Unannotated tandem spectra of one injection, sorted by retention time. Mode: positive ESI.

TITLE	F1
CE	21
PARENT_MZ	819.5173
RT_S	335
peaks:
327.241|93.5
352.869|91.8
429.241|100.0
548.618|86.8
566.530|81.0
566.585|75.5
610.294|76.8

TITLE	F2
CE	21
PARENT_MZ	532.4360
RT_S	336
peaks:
89.873|21.0
142.123|100.0
190.793|23.2
214.149|21.1
382.019|41.0
489.296|29.5

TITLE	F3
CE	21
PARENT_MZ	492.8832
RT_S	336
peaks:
85.101|4.4
102.128|100.0
103.131|3.6

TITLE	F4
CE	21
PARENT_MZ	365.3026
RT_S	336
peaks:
203.086|1.0
365.302|100.0

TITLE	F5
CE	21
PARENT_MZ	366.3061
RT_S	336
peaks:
53.058|0.7
122.857|0.7
284.295|3.9
302.974|0.7
307.671|0.7
315.017|0.7
321.987|0.8
334.784|0.7
366.306|100.0

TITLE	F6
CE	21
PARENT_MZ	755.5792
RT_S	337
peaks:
365.302|21.1
413.266|100.0
414.268|2.3

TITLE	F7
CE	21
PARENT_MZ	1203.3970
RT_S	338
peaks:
166.094|93.1
347.260|88.8
546.281|94.3
794.270|100.0
816.502|87.4

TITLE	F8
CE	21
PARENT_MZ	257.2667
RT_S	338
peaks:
83.040|0.5
102.091|0.6
196.005|0.5
257.267|100.0

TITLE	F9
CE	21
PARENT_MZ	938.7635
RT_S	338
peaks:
203.085|100.0
270.147|17.8
413.266|32.8
431.172|18.5

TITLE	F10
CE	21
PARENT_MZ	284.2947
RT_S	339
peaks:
88.076|0.5
284.295|100.0

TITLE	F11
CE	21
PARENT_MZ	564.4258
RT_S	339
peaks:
69.030|86.7
106.920|95.8
262.318|89.5
336.895|100.0
394.925|94.1

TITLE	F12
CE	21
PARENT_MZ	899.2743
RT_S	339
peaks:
129.102|29.9
146.118|43.0
211.145|38.1
259.202|60.8
775.174|26.1
823.884|35.2
850.572|50.7
850.899|73.7
851.233|44.0
899.276|100.0

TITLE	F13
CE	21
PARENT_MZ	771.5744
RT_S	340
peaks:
184.073|10.9
282.851|4.7
413.266|100.0
413.299|8.0
471.307|5.5
476.454|5.2
587.232|5.3
715.640|4.9

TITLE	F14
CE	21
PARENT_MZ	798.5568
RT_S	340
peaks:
96.903|61.9
126.996|56.8
151.954|64.6
184.074|85.6
283.122|58.9
346.354|70.6
468.401|71.5
487.188|66.1
577.580|78.5
798.555|100.0

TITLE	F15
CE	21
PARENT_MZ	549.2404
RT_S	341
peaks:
67.903|23.9
115.124|24.6
215.081|23.0
250.887|21.6
413.265|100.0
507.196|23.6
540.904|24.9
543.053|24.3

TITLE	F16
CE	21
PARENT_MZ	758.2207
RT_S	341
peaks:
149.045|9.4
184.073|23.1
281.051|21.5
299.062|36.5
355.070|13.2
359.029|19.0
415.037|16.1
429.090|15.6
503.108|14.4
758.221|100.0

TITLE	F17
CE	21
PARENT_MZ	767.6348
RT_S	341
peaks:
113.892|25.9
117.091|46.4
138.182|25.4
145.838|29.6
175.133|32.9
184.074|32.9
202.066|51.0
483.353|38.8
484.356|100.0
751.611|58.4

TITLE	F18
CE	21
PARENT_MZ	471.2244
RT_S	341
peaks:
61.889|12.3
64.036|14.9
80.948|55.8
101.858|14.6
102.031|16.8
413.265|100.0
471.225|17.2

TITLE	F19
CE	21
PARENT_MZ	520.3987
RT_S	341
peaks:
69.998|95.1
71.924|90.9
96.952|85.0
133.085|89.7
193.949|96.0
453.167|100.0

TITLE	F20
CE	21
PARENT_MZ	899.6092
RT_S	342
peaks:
119.129|15.2
131.978|12.7
199.180|13.9
203.085|100.0
413.264|18.9
577.629|15.9
824.219|17.2
899.610|27.9

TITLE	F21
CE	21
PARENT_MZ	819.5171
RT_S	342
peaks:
118.893|19.9
158.964|29.2
241.089|19.7
243.911|21.6
256.754|19.5
314.929|20.3
339.099|23.3
413.266|100.0
567.275|23.2
665.367|20.1

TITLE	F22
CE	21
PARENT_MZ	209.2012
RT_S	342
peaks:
149.023|24.4
150.026|0.5
167.034|3.3
191.070|0.8
209.201|100.0

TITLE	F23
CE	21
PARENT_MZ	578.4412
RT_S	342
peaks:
89.965|10.0
104.107|54.0
158.964|11.9
175.164|10.3
184.073|100.0
223.244|11.5
359.309|10.5
477.767|11.4
516.754|11.1
560.407|18.9

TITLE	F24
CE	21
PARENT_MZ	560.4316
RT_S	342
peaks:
115.142|45.5
147.842|38.8
158.964|100.0
170.155|77.1
215.177|41.1

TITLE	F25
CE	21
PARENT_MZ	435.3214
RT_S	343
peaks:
67.086|18.8
77.110|17.2
98.004|18.8
101.907|17.1
157.100|22.8
435.325|100.0

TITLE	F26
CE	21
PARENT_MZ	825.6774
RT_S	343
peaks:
117.091|72.0
175.133|41.1
184.074|19.9
233.175|14.7
291.218|14.4
412.079|14.6
541.394|61.6
542.398|100.0
649.417|16.1
809.652|61.8

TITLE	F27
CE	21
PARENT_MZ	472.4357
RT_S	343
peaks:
59.069|14.6
65.931|12.7
80.948|30.3
102.128|100.0
187.010|13.6
414.268|19.6

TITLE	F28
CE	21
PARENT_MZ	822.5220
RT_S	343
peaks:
184.074|41.9
203.086|100.0
227.739|22.5
413.266|30.3
414.271|44.4

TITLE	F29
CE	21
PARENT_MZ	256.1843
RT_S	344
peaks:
88.076|1.7
194.009|5.5
256.184|100.0

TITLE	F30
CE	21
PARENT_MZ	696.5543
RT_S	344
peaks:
88.112|12.9
158.964|13.7
184.073|12.7
203.085|58.4
264.007|11.6
291.361|9.7
376.704|9.5
413.266|100.0
497.436|9.7
559.371|10.4

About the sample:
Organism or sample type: Homo sapiens; human cytomegalovirus
Acquired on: Thermo Orbitrap Exploris 240
Study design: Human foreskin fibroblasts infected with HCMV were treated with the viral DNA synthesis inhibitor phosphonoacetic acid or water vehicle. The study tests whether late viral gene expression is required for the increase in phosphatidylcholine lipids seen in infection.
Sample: time: 72 hours post infection; treatment: HCMV infection with phosphonoacetic acid; material: cultured primary fibroblast cells; method: positive mode, reversed phase C18; dose: 100 ug/mL; strain: primary human foreskin fibroblasts (HFF)
Data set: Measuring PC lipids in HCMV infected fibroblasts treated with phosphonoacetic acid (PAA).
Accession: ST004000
